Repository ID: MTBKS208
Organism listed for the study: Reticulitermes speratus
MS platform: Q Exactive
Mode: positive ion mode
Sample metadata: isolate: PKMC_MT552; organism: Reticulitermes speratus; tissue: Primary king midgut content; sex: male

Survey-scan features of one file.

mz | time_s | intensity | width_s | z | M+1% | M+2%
622.5775 | 2351 | 4.6e4 | 10 | - | - | -
230.1238 | 2351 | 2.2e4 | 90 | - | - | -
829.5951 | 2353 | 1.0e5 | 11 | 1 | 45 | -
780.6707 | 2353 | 7.0e4 | 24 | - | - | -
813.6222 | 2353 | 6.7e4 | 11 | - | - | -
685.5173 | 2353 | 4.2e4 | 11 | - | - | -
341.3048 | 2353 | 4.0e4 | 11 | - | - | -
854.6669 | 2353 | 2.6e4 | 24 | - | - | -
304.3064 | 2353 | 2.5e4 | 18 | - | - | -
664.5880 | 2355 | 5.3e4 | 13 | 1 | 60 | -
337.2732 | 2355 | 2.4e4 | 8 | - | - | -
230.2478 | 2355 | 2.4e4 | 46 | - | - | -
765.6437 | 2357 | 9.7e4 | 22 | - | - | -
379.0976 | 2357 | 2.8e4 | 130 | - | - | -
373.9010 | 2357 | 2.4e4 | 118 | - | - | -
684.5932 | 2357 | 2.3e4 | 10 | - | - | -
807.6836 | 2358 | 3.6e4 | 8 | - | - | -
270.0678 | 2358 | 2.3e4 | 36 | - | - | -
434.8535 | 2358 | 2.1e4 | 53 | - | - | -
591.5335 | 2358 | 2.1e4 | 13 | - | - | -
785.5698 | 2360 | 7.7e4 | 24 | - | - | -
800.5885 | 2360 | 4.0e4 | 10 | 1 | 48 | -
263.0913 | 2360 | 2.3e4 | 53 | - | - | -
242.9254 | 2363 | 4.0e4 | 190 | - | - | -
859.7144 | 2365 | 5.9e4 | 20 | 1 | 48 | -
880.6433 | 2367 | 3.0e4 | 18 | - | - | -
769.5954 | 2367 | 2.6e4 | 28 | - | - | -
600.5562 | 2367 | 2.6e4 | 7 | - | - | -
659.2717 | 2367 | 2.1e4 | 32 | - | - | -
608.5977 | 2369 | 3.0e4 | 10 | - | - | -
833.6987 | 2369 | 2.7e4 | 28 | - | - | -
596.5977 | 2371 | 4.8e4 | 10 | - | - | -
343.1731 | 2372 | 3.8e4 | 83 | - | - | -
696.6507 | 2372 | 2.2e4 | 16 | - | - | -
465.3344 | 2375 | 2.2e4 | 49 | - | - | -
631.5279 | 2377 | 9.5e4 | 10 | 1 | 38 | -
336.8434 | 2377 | 2.4e4 | 243 | - | - | -
631.5540 | 2379 | 3.1e4 | 15 | - | - | -
640.5519 | 2381 | 3.5e4 | 17 | - | - | -
648.6290 | 2381 | 2.9e4 | 11 | - | - | -
304.2336 | 2381 | 2.8e4 | 44 | - | - | -
323.9569 | 2381 | 2.4e4 | 11 | - | - | -
734.6059 | 2381 | 2.4e4 | 8 | - | - | -
803.6375 | 2383 | 8.1e4 | 32 | - | - | -
652.5879 | 2383 | 8.0e4 | 32 | 1 | 34 | -
678.6400 | 2383 | 3.4e4 | 13 | 1 | 54 | -
673.5176 | 2383 | 3.4e4 | 31 | - | - | -
783.6119 | 2383 | 3.0e4 | 49 | - | - | -
290.9126 | 2383 | 2.8e4 | 24 | - | - | -
799.5856 | 2385 | 5.9e4 | 42 | - | - | -
808.6221 | 2385 | 4.1e4 | 7 | 1 | 33 | -
793.5961 | 2385 | 2.8e4 | 22 | - | - | -
805.6468 | 2385 | 2.3e4 | 15 | - | - | -
772.6656 | 2387 | 3.2e4 | 59 | 1 | 53 | -
746.5991 | 2387 | 2.3e4 | 31 | - | - | -
344.0345 | 2387 | 2.2e4 | 49 | - | - | -
304.9997 | 2387 | 2.2e4 | 27 | - | - | -
664.5882 | 2389 | 6.1e4 | 21 | 1 | 55 | -
409.2036 | 2389 | 3.0e4 | 19 | - | - | -
638.6085 | 2389 | 2.5e4 | 9 | - | - | -
372.8831 | 2390 | 3.5e4 | 45 | - | - | -
826.6553 | 2392 | 9.3e4 | 23 | 1 | 48 | -
320.8695 | 2392 | 8.3e4 | 510 | - | - | -
762.5728 | 2392 | 7.1e4 | 26 | - | - | -
628.5513 | 2392 | 5.0e4 | 12 | - | - | -
685.5168 | 2392 | 3.9e4 | 17 | - | - | -
276.1211 | 2392 | 3.7e4 | 71 | - | - | -
345.9390 | 2392 | 3.3e4 | 8 | - | - | -
226.1590 | 2392 | 2.6e4 | 49 | - | - | -
331.9737 | 2392 | 2.5e4 | 31 | - | - | -
467.3732 | 2394 | 6.5e4 | 25 | 1 | 36 | -
655.4279 | 2394 | 6.1e4 | 8 | - | - | -
804.6406 | 2394 | 5.6e4 | 25 | - | - | -
338.0089 | 2394 | 3.7e4 | 57 | - | - | -
668.5732 | 2394 | 3.7e4 | 18 | - | - | -
273.0620 | 2394 | 3.3e4 | 58 | - | - | -
340.0634 | 2394 | 3.3e4 | 29 | - | - | -
262.1652 | 2394 | 2.8e4 | 73 | - | - | -
252.1236 | 2394 | 2.5e4 | 132 | - | - | -
285.2981 | 2394 | 2.5e4 | 31 | - | - | -
387.9526 | 2394 | 2.3e4 | 51 | - | - | -
285.9689 | 2396 | 6.6e4 | 16 | - | - | -
805.5961 | 2396 | 6.3e4 | 23 | - | - | -
357.2454 | 2396 | 6.0e4 | 10 | - | - | -
882.7035 | 2396 | 5.9e4 | 8 | - | - | -
832.6720 | 2396 | 5.5e4 | 25 | - | - | -
809.7058 | 2396 | 4.6e4 | 31 | - | - | -
269.0630 | 2396 | 4.2e4 | 46 | - | - | -
445.4080 | 2396 | 4.1e4 | 24 | - | - | -
423.7768 | 2396 | 3.4e4 | 18 | - | - | -
909.7212 | 2396 | 3.4e4 | 16 | - | - | -
364.9863 | 2396 | 2.8e4 | 39 | - | - | -
304.1896 | 2396 | 2.8e4 | 67 | - | - | -
336.0080 | 2396 | 2.7e4 | 62 | - | - | -
295.1506 | 2396 | 2.6e4 | 85 | - | - | -
379.2489 | 2396 | 2.6e4 | 52 | - | - | -
306.2636 | 2396 | 2.5e4 | 171 | - | - | -
244.0604 | 2396 | 2.4e4 | 67 | - | - | -
273.1223 | 2396 | 2.2e4 | 17 | - | - | -
243.0426 | 2396 | 2.1e4 | 27 | - | - | -
318.2275 | 2396 | 2.1e4 | 25 | - | - | -
468.3046 | 2398 | 4.9e4 | 31 | - | - | -
817.6092 | 2398 | 4.8e4 | 17 | - | - | -
237.1638 | 2398 | 3.9e4 | 49 | - | - | -
577.5186 | 2398 | 3.5e4 | 24 | - | - | -
422.2900 | 2398 | 2.9e4 | 38 | - | - | -
249.1546 | 2398 | 2.8e4 | 57 | - | - | -
428.3818 | 2398 | 2.7e4 | 12 | - | - | -
379.0978 | 2398 | 2.7e4 | 31 | - | - | -
223.0636 | 2398 | 2.6e4 | 27 | - | - | -
318.1533 | 2398 | 2.6e4 | 45 | - | - | -
298.0632 | 2398 | 2.4e4 | 64 | - | - | -
362.0455 | 2398 | 2.3e4 | 18 | - | - | -
332.0056 | 2398 | 2.2e4 | 29 | - | - | -
303.2169 | 2398 | 2.1e4 | 53 | - | - | -
784.6665 | 2400 | 9.3e4 | 22 | 1 | 50 | -
260.1535 | 2400 | 5.4e4 | 45 | - | - | -
235.1904 | 2400 | 3.7e4 | 174 | - | - | -
233.0934 | 2400 | 3.5e4 | 18 | - | - | -
238.0636 | 2400 | 3.3e4 | 46 | - | - | -
279.1841 | 2400 | 3.2e4 | 83 | - | - | -
281.2473 | 2400 | 2.7e4 | 65 | - | - | -
659.2714 | 2400 | 2.4e4 | 20 | - | - | -
230.2478 | 2400 | 2.0e4 | 87 | - | - | -
687.4963 | 2403 | 9.4e4 | 23 | 1 | 35 | -
908.7199 | 2403 | 5.9e4 | 21 | - | - | -
808.7024 | 2403 | 5.6e4 | 20 | - | - | -
313.1434 | 2403 | 4.0e4 | 27 | - | - | -
792.7479 | 2403 | 3.9e4 | 13 | - | - | -
791.6756 | 2403 | 3.6e4 | 21 | - | - | -
490.3179 | 2403 | 3.4e4 | 40 | - | - | -
266.1983 | 2403 | 2.6e4 | 37 | - | - | -
834.7184 | 2404 | 8.0e4 | 17 | - | - | -
241.1223 | 2404 | 3.3e4 | 15 | - | - | -
304.3068 | 2404 | 3.1e4 | 22 | - | - | -
817.6925 | 2404 | 3.0e4 | 15 | - | - | -
335.0326 | 2406 | 6.7e4 | 408 | - | - | -
295.0035 | 2406 | 6.1e4 | 662 | - | - | -
792.5954 | 2406 | 4.3e4 | 19 | - | - | -
844.6301 | 2406 | 3.4e4 | 9 | - | - | -
859.5969 | 2406 | 3.4e4 | 9 | 1 | 70 | -
310.9774 | 2406 | 2.9e4 | 137 | - | - | -
831.6118 | 2408 | 7.3e4 | 15 | 1 | 49 | -
696.4384 | 2408 | 3.7e4 | 23 | - | - | -
255.1955 | 2408 | 2.1e4 | 40 | - | - | -
266.1355 | 2408 | 2.0e4 | 15 | - | - | -
309.2035 | 2410 | 7.1e4 | 995 | - | - | -
812.6972 | 2410 | 6.0e4 | 35 | - | - | -
760.6202 | 2410 | 4.6e4 | 13 | 1 | 52 | -
401.2621 | 2410 | 4.0e4 | 21 | - | - | -
282.9049 | 2410 | 3.4e4 | 67 | - | - | -
704.5827 | 2412 | 5.9e4 | 9 | 1 | 64 | -
685.5386 | 2412 | 4.6e4 | 10 | - | - | -
271.2267 | 2412 | 2.5e4 | 36 | - | - | -
790.5585 | 2412 | 2.2e4 | 35 | - | - | -
609.3897 | 2412 | 2.2e4 | 12 | - | - | -
304.2337 | 2414 | 4.4e4 | 19 | - | - | -
366.2276 | 2414 | 2.2e4 | 45 | - | - | -
337.1960 | 2414 | 2.1e4 | 17 | - | - | -
740.4649 | 2416 | 2.2e4 | 21 | - | - | -
280.9345 | 2416 | 2.0e4 | 19 | - | - | -
619.5274 | 2418 | 9.9e4 | 14 | 1 | 39 | -
813.7009 | 2418 | 3.5e4 | 28 | - | - | -
738.6253 | 2418 | 3.0e4 | 16 | - | - | -
872.5432 | 2418 | 2.6e4 | 50 | - | - | -
775.5858 | 2420 | 4.9e4 | 19 | 1 | 58 | -
579.5341 | 2420 | 4.3e4 | 12 | - | - | -
339.1313 | 2420 | 3.0e4 | 87 | - | - | -
1019.7460 | 2420 | 2.7e4 | 8 | - | - | -
833.6253 | 2422 | 3.1e4 | 22 | 1 | 62 | -
357.9272 | 2422 | 2.9e4 | 163 | - | - | -
1065.6860 | 2422 | 2.9e4 | 37 | 1 | 61 | -
610.6137 | 2422 | 2.5e4 | 9 | - | - | -
817.6519 | 2422 | 2.4e4 | 22 | - | - | -
785.6273 | 2424 | 9.1e4 | 21 | 1 | 46 | -
428.3819 | 2424 | 2.1e4 | 36 | - | - | -
341.3046 | 2426 | 7.3e4 | 11 | - | - | -
668.6189 | 2426 | 6.4e4 | 11 | - | - | -
1044.7570 | 2426 | 5.5e4 | 14 | 1 | 56 | -
840.7292 | 2426 | 5.2e4 | 17 | 1 | 59 | -
241.2036 | 2426 | 4.8e4 | 85 | - | - | -
796.6221 | 2426 | 4.6e4 | 12 | - | - | -
707.5134 | 2426 | 4.5e4 | 8 | 1 | 47 | -
799.6855 | 2426 | 2.6e4 | 22 | - | - | -
748.6226 | 2426 | 2.4e4 | 13 | - | - | -
277.9100 | 2426 | 2.4e4 | 96 | - | - | -
409.2033 | 2426 | 2.0e4 | 40 | - | - | -
692.6553 | 2427 | 7.3e4 | 12 | 1 | 48 | -
339.2891 | 2427 | 6.8e4 | 9 | - | - | -
861.6588 | 2427 | 3.7e4 | 13 | 1 | 41 | -
254.8810 | 2427 | 2.5e4 | 55 | - | - | -
729.5043 | 2427 | 2.3e4 | 7 | - | - | -
624.5923 | 2427 | 2.2e4 | 9 | - | - | -
818.6879 | 2429 | 7.3e4 | 17 | 1 | 57 | -
337.2734 | 2429 | 2.7e4 | 10 | - | - | -
732.6482 | 2429 | 2.6e4 | 15 | - | - | -
839.6167 | 2429 | 2.5e4 | 15 | - | - | -
622.5773 | 2430 | 9.7e4 | 10 | 1 | 31 | -
666.6036 | 2430 | 5.4e4 | 11 | - | - | -
669.5221 | 2430 | 4.1e4 | 6 | - | - | -
348.9219 | 2430 | 2.6e4 | 37 | - | - | -
662.6453 | 2430 | 2.5e4 | 9 | - | - | -
688.5363 | 2430 | 2.5e4 | 10 | - | - | -
668.5824 | 2430 | 2.4e4 | 13 | - | - | -
648.5931 | 2432 | 4.8e4 | 10 | 1 | 48 | -
654.6400 | 2432 | 4.1e4 | 11 | - | - | -
252.9972 | 2432 | 2.4e4 | 130 | - | - | -
602.5180 | 2432 | 2.1e4 | 10 | - | - | -
304.2664 | 2437 | 5.6e4 | 141 | - | - | -
622.6136 | 2437 | 3.5e4 | 13 | - | - | -
446.2913 | 2437 | 2.3e4 | 10 | - | - | -
433.2146 | 2439 | 3.2e4 | 113 | - | - | -
1018.7413 | 2439 | 2.2e4 | 10 | - | - | -
722.6066 | 2440 | 2.8e4 | 9 | - | - | -
441.8883 | 2440 | 2.5e4 | 98 | - | - | -
684.6510 | 2442 | 7.9e4 | 12 | 1 | 49 | -
226.0121 | 2442 | 2.0e4 | 11 | - | - | -
738.6614 | 2444 | 9.1e4 | 10 | 1 | 47 | -
589.5553 | 2444 | 3.4e4 | 8 | - | - | -
607.5664 | 2445 | 9.1e4 | 10 | 1 | 46 | -
656.5826 | 2445 | 3.7e4 | 22 | - | - | -
304.2336 | 2445 | 3.4e4 | 16 | - | - | -
323.9316 | 2445 | 2.6e4 | 77 | - | - | -
571.2796 | 2447 | 2.3e4 | 53 | - | - | -
790.5588 | 2448 | 2.3e4 | 13 | - | - | -
420.3192 | 2450 | 5.0e4 | 12 | - | - | -
457.2717 | 2450 | 3.5e4 | 24 | - | - | -
786.6015 | 2450 | 2.6e4 | 24 | - | - | -
297.2424 | 2450 | 2.2e4 | 36 | - | - | -
806.6882 | 2451 | 8.1e4 | 26 | 1 | 48 | -
840.6485 | 2451 | 2.3e4 | 17 | - | - | -
654.6041 | 2453 | 8.0e4 | 11 | 1 | 41 | -
666.6038 | 2453 | 7.2e4 | 11 | 1 | 61 | -
870.5754 | 2453 | 5.4e4 | 12 | 1 | 64 | -
687.5324 | 2453 | 5.1e4 | 12 | - | - | -
854.6012 | 2453 | 5.0e4 | 12 | - | - | -
675.5331 | 2453 | 4.5e4 | 11 | 1 | 38 | -
916.5705 | 2453 | 4.2e4 | 22 | - | - | -
544.5092 | 2453 | 4.0e4 | 9 | - | - | -
853.6319 | 2453 | 3.9e4 | 27 | 1 | 60 | -
827.6167 | 2453 | 3.4e4 | 17 | - | - | -
671.5592 | 2453 | 2.5e4 | 11 | - | - | -
343.1641 | 2453 | 2.3e4 | 105 | - | - | -
659.5585 | 2453 | 2.1e4 | 12 | - | - | -
641.5062 | 2455 | 5.2e4 | 9 | - | - | -
603.4482 | 2455 | 3.1e4 | 9 | - | - | -
273.1224 | 2455 | 2.2e4 | 41 | - | - | -
907.8514 | 2455 | 2.2e4 | 7 | - | - | -
886.5505 | 2455 | 2.1e4 | 9 | - | - | -
1067.7021 | 2457 | 7.9e4 | 11 | 1 | 48 | -
894.5907 | 2457 | 3.2e4 | 17 | 1 | 66 | -
499.2052 | 2459 | 2.5e4 | 93 | - | - | -
832.7037 | 2461 | 9.5e4 | 27 | 1 | 54 | -
821.7064 | 2461 | 3.8e4 | 61 | - | - | -
361.9128 | 2462 | 2.7e4 | 18 | - | - | -
841.6320 | 2462 | 2.6e4 | 52 | 1 | 73 | -
800.6981 | 2462 | 2.4e4 | 32 | - | - | -
355.1055 | 2464 | 3.6e4 | 81 | - | - | -
837.6596 | 2464 | 2.4e4 | 29 | - | - | -
820.7032 | 2465 | 7.6e4 | 26 | - | - | -
896.7140 | 2465 | 4.9e4 | 10 | 1 | 71 | -
744.5927 | 2465 | 4.3e4 | 10 | - | - | -
653.5663 | 2465 | 3.1e4 | 7 | - | - | -
928.7076 | 2465 | 2.2e4 | 8 | - | - | -
254.2114 | 2467 | 2.5e4 | 201 | - | - | -
823.7159 | 2469 | 3.5e4 | 10 | - | - | -
706.6713 | 2469 | 2.8e4 | 11 | - | - | -
836.6584 | 2469 | 2.0e4 | 34 | - | - | -
624.6294 | 2471 | 6.7e4 | 10 | 1 | 42 | -
676.6257 | 2471 | 2.6e4 | 11 | - | - | -
654.6037 | 2473 | 3.5e4 | 11 | - | - | -
831.6692 | 2473 | 2.7e4 | 31 | 1 | 60 | -
395.0714 | 2473 | 2.3e4 | 84 | - | - | -
305.2155 | 2473 | 2.2e4 | 14 | - | - | -
379.2489 | 2473 | 2.0e4 | 27 | - | - | -
916.7099 | 2474 | 7.4e4 | 11 | 1 | 51 | -
676.6601 | 2474 | 5.2e4 | 14 | 1 | 62 | -
937.6387 | 2474 | 4.2e4 | 9 | 1 | 50 | -
770.6784 | 2474 | 3.9e4 | 24 | - | - | -
716.6529 | 2474 | 2.9e4 | 9 | - | - | -
675.5334 | 2474 | 2.7e4 | 9 | - | - | -
380.9487 | 2474 | 2.3e4 | 90 | - | - | -
668.6553 | 2476 | 6.9e4 | 12 | 1 | 47 | -
790.6055 | 2476 | 4.8e4 | 24 | - | - | -
846.7191 | 2476 | 4.1e4 | 18 | 1 | 54 | -
310.8407 | 2476 | 2.9e4 | 68 | - | - | -
849.6547 | 2476 | 2.8e4 | 20 | - | - | -
798.6379 | 2478 | 8.1e4 | 12 | - | - | -
847.6424 | 2478 | 5.8e4 | 36 | 1 | 72 | -
1051.7292 | 2478 | 5.7e4 | 9 | 1 | 53 | -
773.6272 | 2478 | 5.3e4 | 22 | - | - | -
690.6382 | 2478 | 2.6e4 | 11 | - | - | -
742.6346 | 2480 | 4.3e4 | 9 | 1 | 41 | -
266.1356 | 2480 | 2.2e4 | 24 | - | - | -
304.3049 | 2482 | 2.6e4 | 51 | - | - | -
446.2915 | 2482 | 2.5e4 | 66 | - | - | -
323.9571 | 2482 | 2.3e4 | 118 | - | - | -
364.0492 | 2482 | 2.1e4 | 233 | - | - | -
828.7244 | 2483 | 4.1e4 | 32 | - | - | -
656.5829 | 2483 | 3.9e4 | 17 | 1 | 37 | -
774.6308 | 2483 | 3.2e4 | 29 | - | - | -
346.0318 | 2483 | 2.3e4 | 14 | - | - | -
332.9594 | 2483 | 2.2e4 | 43 | - | - | -
964.6601 | 2483 | 2.0e4 | 14 | - | - | -
681.2540 | 2483 | 2.0e4 | 17 | - | - | -
666.6404 | 2485 | 5.3e4 | 8 | 1 | 39 | -
859.7000 | 2485 | 4.0e4 | 30 | 1 | 76 | -
423.7769 | 2485 | 2.9e4 | 96 | - | - | -
335.9713 | 2485 | 2.2e4 | 30 | - | - | -
304.2336 | 2486 | 3.6e4 | 17 | - | - | -
636.6292 | 2486 | 3.5e4 | 10 | - | - | -
812.6975 | 2486 | 3.2e4 | 23 | - | - | -
373.9008 | 2486 | 2.7e4 | 27 | - | - | -
350.3266 | 2486 | 2.2e4 | 165 | - | - | -
875.6741 | 2488 | 7.9e4 | 19 | 1 | 56 | 23
698.6657 | 2488 | 4.4e4 | 13 | 1 | 57 | -
822.7166 | 2488 | 3.1e4 | 23 | - | - | -
490.3178 | 2488 | 2.9e4 | 25 | - | - | -
493.3890 | 2488 | 2.5e4 | 10 | - | - | -
1032.7946 | 2490 | 2.8e4 | 13 | - | - | -
536.5772 | 2490 | 2.0e4 | 9 | - | - | -
846.6358 | 2493 | 6.2e4 | 12 | - | - | -
862.6097 | 2493 | 5.6e4 | 11 | 1 | 48 | -
383.3309 | 2493 | 5.0e4 | 11 | 1 | 28 | -
714.6396 | 2495 | 3.7e4 | 11 | - | - | -
616.5338 | 2497 | 6.4e4 | 9 | 1 | 37 | -
1051.7276 | 2497 | 3.5e4 | 9 | - | - | -
951.6538 | 2497 | 3.5e4 | 17 | 1 | 55 | -
708.6139 | 2497 | 3.5e4 | 10 | - | - | -
333.9743 | 2497 | 2.7e4 | 78 | - | - | -
812.6613 | 2497 | 2.4e4 | 24 | - | - | -
663.4544 | 2497 | 2.0e4 | 39 | - | - | -
942.7253 | 2499 | 8.1e4 | 12 | 1 | 52 | -
682.5987 | 2499 | 5.7e4 | 13 | 1 | 58 | -
930.7257 | 2499 | 5.2e4 | 18 | 1 | 66 | 40
782.6876 | 2499 | 4.9e4 | 26 | - | - | -
607.5094 | 2499 | 3.9e4 | 13 | - | - | -
629.4905 | 2499 | 2.8e4 | 9 | - | - | -
645.4649 | 2499 | 2.1e4 | 7 | - | - | -
963.6538 | 2500 | 3.5e4 | 46 | 1 | 70 | -
1044.7584 | 2500 | 2.4e4 | 6 | - | - | -
304.9997 | 2500 | 2.2e4 | 10 | - | - | -
233.1535 | 2500 | 2.1e4 | 13 | - | - | -
258.8994 | 2505 | 2.8e4 | 60 | - | - | -
273.1223 | 2505 | 2.5e4 | 25 | - | - | -
834.7193 | 2507 | 4.1e4 | 13 | 1 | 57 | -
838.6764 | 2507 | 2.5e4 | 13 | - | - | -
325.1776 | 2510 | 6.6e4 | 888 | - | - | -
808.7031 | 2510 | 6.2e4 | 21 | 1 | 63 | -
746.5628 | 2510 | 2.5e4 | 66 | - | - | -
255.1590 | 2510 | 2.4e4 | 163 | - | - | -
783.6903 | 2510 | 2.4e4 | 29 | - | - | -
829.6319 | 2510 | 2.2e4 | 28 | - | - | -
647.5594 | 2512 | 8.1e4 | 12 | 1 | 55 | -
860.7342 | 2512 | 2.8e4 | 17 | - | - | -
237.1485 | 2512 | 2.1e4 | 50 | - | - | -
607.5662 | 2513 | 4.5e4 | 10 | - | - | -
647.5363 | 2513 | 3.1e4 | 10 | - | - | -
336.8435 | 2513 | 2.8e4 | 145 | - | - | -
1046.7731 | 2515 | 9.0e4 | 10 | 1 | 53 | 26
626.6086 | 2515 | 5.4e4 | 10 | 1 | 40 | -
720.6867 | 2515 | 4.4e4 | 11 | 1 | 45 | -
744.6147 | 2515 | 3.5e4 | 8 | 1 | 55 | -
638.6447 | 2515 | 2.9e4 | 13 | 1 | 65 | -
609.5821 | 2515 | 2.8e4 | 10 | - | - | -
813.6610 | 2515 | 2.2e4 | 30 | - | - | -
332.9992 | 2515 | 2.1e4 | 22 | - | - | -
243.0427 | 2517 | 2.4e4 | 45 | - | - | -
668.6193 | 2518 | 5.4e4 | 8 | - | - | -
689.5484 | 2518 | 4.8e4 | 10 | 1 | 36 | -
669.6226 | 2518 | 3.9e4 | 8 | - | - | -
968.7410 | 2518 | 2.6e4 | 29 | - | - | -
690.6767 | 2518 | 2.4e4 | 11 | - | - | -
835.6069 | 2518 | 2.2e4 | 7 | - | - | -
673.5751 | 2518 | 2.1e4 | 10 | - | - | -
920.3128 | 2520 | 8.2e4 | 8 | 1 | 93 | 64
304.2336 | 2520 | 3.3e4 | 28 | - | - | -
478.2383 | 2520 | 2.7e4 | 23 | - | - | -
270.2142 | 2520 | 2.1e4 | 45 | - | - | -
770.6299 | 2522 | 8.7e4 | 8 | 1 | 49 | -
682.6707 | 2522 | 6.4e4 | 13 | 1 | 35 | -
956.7401 | 2522 | 3.6e4 | 18 | 1 | 52 | -
791.5598 | 2522 | 3.4e4 | 10 | - | - | -
1054.2991 | 2523 | 9.3e4 | 10 | - | - | -
934.8800 | 2523 | 2.3e4 | 10 | - | - | -
323.9317 | 2523 | 2.2e4 | 88 | - | - | -
332.9596 | 2523 | 2.2e4 | 98 | - | - | -
283.2630 | 2525 | 2.4e4 | 205 | - | - | -
304.1937 | 2525 | 2.1e4 | 21 | - | - | -
734.6639 | 2527 | 2.0e4 | 10 | - | - | -
650.6451 | 2528 | 7.4e4 | 10 | 1 | 35 | -
474.1357 | 2528 | 3.1e4 | 20 | - | - | -
826.6783 | 2530 | 4.6e4 | 16 | 1 | 67 | -
949.6954 | 2530 | 2.8e4 | 11 | - | - | -
750.6376 | 2530 | 2.7e4 | 14 | - | - | -
335.2216 | 2530 | 2.5e4 | 97 | - | - | -
624.5355 | 2530 | 2.4e4 | 20 | - | - | -
680.6560 | 2530 | 2.3e4 | 11 | - | - | -
874.6249 | 2533 | 2.4e4 | 13 | - | - | -
252.8823 | 2534 | 4.1e4 | 384 | - | - | -
